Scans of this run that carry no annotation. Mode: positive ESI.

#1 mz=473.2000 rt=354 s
# m/z	rel. int.
473.1986	1000
172.9528	461
337.2049	416
319.1954	382
455.1871	361
228.9790	308
154.9422	273
210.9690	248
136.9315	92
190.9638	75

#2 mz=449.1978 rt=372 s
# m/z	rel. int.
449.1982	1000
172.9526	775
228.9788	444
210.9683	414
154.9418	349
190.9635	201
136.9309	110
431.1858	94
393.1715	79
313.2052	57

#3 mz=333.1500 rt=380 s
# m/z	rel. int.
333.1512	1000
331.1359	692
283.1146	340
281.0996	182
285.1302	151
329.1207	126
90.9477	99
227.0534	90
201.0363	79
72.9374	78

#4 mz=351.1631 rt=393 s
# m/z	rel. int.
351.1620	1000
349.1473	187
215.0373	29
65.0019	20

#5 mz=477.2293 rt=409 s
# m/z	rel. int.
477.2297	1000
172.9526	947
228.9789	501
154.9419	427
210.9682	413
190.9630	253
136.9310	112
459.2168	93
421.2023	92
341.2365	88

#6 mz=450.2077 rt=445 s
# m/z	rel. int.
331.1723	1000
186.9477	223
332.1743	164
330.1665	91
80.0190	43
283.7531	42
330.6878	41
81.0700	41
273.0052	40
125.1055	39

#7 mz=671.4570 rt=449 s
# m/z	rel. int.
317.1792	1000
319.1946	318
337.2057	270
335.1899	221
318.1827	104
393.2323	42

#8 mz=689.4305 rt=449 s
# m/z	rel. int.
225.0425	1000
189.0055	786
335.1512	744
279.0903	359
174.9904	322
203.0208	310
169.0158	147
227.0582	146
243.0542	139
185.0114	128

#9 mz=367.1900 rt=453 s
# m/z	rel. int.
303.1464	1000
189.0059	727
174.9903	699
321.1575	603
173.0111	579
116.9720	490
177.0059	423
158.9952	314
131.0003	291
145.0159	234

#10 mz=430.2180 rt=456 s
# m/z	rel. int.
357.1886	1000
356.1807	114
358.1921	104
238.0663	99
354.1655	49
201.9769	30

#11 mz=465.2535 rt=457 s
# m/z	rel. int.
345.2111	1000
184.9513	168
363.2231	142
186.9477	132
419.2536	43
159.1148	35

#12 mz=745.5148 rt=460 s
# m/z	rel. int.
313.2054	1000
331.2161	474
415.2372	458
295.1946	167
369.2325	152
387.2443	105
184.0741	91
313.1701	38
416.2418	36
314.2088	31

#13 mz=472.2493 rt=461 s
# m/z	rel. int.
204.0091	1000
416.2231	724
216.0093	583
159.9827	373
222.0202	211
173.9979	181
234.0192	100
343.1961	65
252.0814	63
123.0441	63

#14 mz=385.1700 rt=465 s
# m/z	rel. int.
189.0060	1000
385.1679	623
174.9904	424
140.9847	301
185.0111	238
170.9952	230
169.0165	222
155.0007	217
211.0270	216
203.0212	204

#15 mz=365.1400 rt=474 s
# m/z	rel. int.
365.1367	1000
126.0554	124
144.0660	119
138.0553	119
186.0762	109
240.7776	64
157.8201	63
296.6977	57
307.0006	57
97.0027	57

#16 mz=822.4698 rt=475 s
# m/z	rel. int.
327.2277	1000
88.9976	256
430.1764	207
822.4714	105
328.2303	85
62.9823	74
448.1867	47

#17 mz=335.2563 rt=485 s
# m/z	rel. int.
335.2562	1000
184.0736	266
250.2531	146
86.0968	37
333.1549	14
189.2074	9
60.0811	9
55.9349	8

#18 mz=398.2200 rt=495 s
# m/z	rel. int.
191.0013	1000
176.9855	932
333.1737	865
175.0062	684
351.1840	582
118.9676	536
179.0014	522
334.1771	491
160.9907	372
315.1627	362

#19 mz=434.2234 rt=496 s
# m/z	rel. int.
388.1922	1000
196.9902	437
329.1782	256
169.0261	248
113.0001	247
187.9771	219
211.0055	101
215.0015	92
347.1891	85
201.9931	73

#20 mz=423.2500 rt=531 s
# m/z	rel. int.
359.2093	1000
189.0058	828
174.9902	665
173.0112	522
341.1987	468
177.0057	449
377.2192	389
158.9956	322
116.9724	290
203.0216	285

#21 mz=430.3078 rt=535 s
# m/z	rel. int.
184.0737	1000
86.0968	410
430.3088	365
51.9732	51

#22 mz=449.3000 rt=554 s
# m/z	rel. int.
183.0419	1000
155.0106	881
98.9843	343
184.0738	161
378.9610	41
115.0315	40
337.7050	35
185.0781	34
199.8174	34
114.0275	33

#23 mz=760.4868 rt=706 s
# m/z	rel. int.
184.0736	1000
226.9518	858
216.9233	635
158.9645	486
90.9767	480
167.9802	352
80.9482	281
352.8990	244
124.9375	123
420.8862	77

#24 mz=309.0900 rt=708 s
# m/z	rel. int.
268.0620	1000
90.9767	147
227.0354	138
229.0149	121
228.0193	91
309.0881	86
210.0089	51
269.0652	44
251.0362	43
186.9928	39

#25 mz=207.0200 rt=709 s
# m/z	rel. int.
115.9642	1000
133.9748	367
184.0018	105
165.9912	68
113.9638	57
116.9723	56
156.9909	36

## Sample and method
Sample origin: Mus musculus
Acquired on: Q Exactive
Study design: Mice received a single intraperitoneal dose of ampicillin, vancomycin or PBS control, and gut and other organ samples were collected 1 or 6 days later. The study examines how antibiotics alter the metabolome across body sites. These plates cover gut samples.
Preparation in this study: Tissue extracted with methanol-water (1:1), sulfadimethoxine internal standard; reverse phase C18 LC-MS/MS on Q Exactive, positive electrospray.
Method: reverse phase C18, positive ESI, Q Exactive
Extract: methanol-water (1:1)
Material: ileum
Study: ABX 3D Mouse Plates 1-16
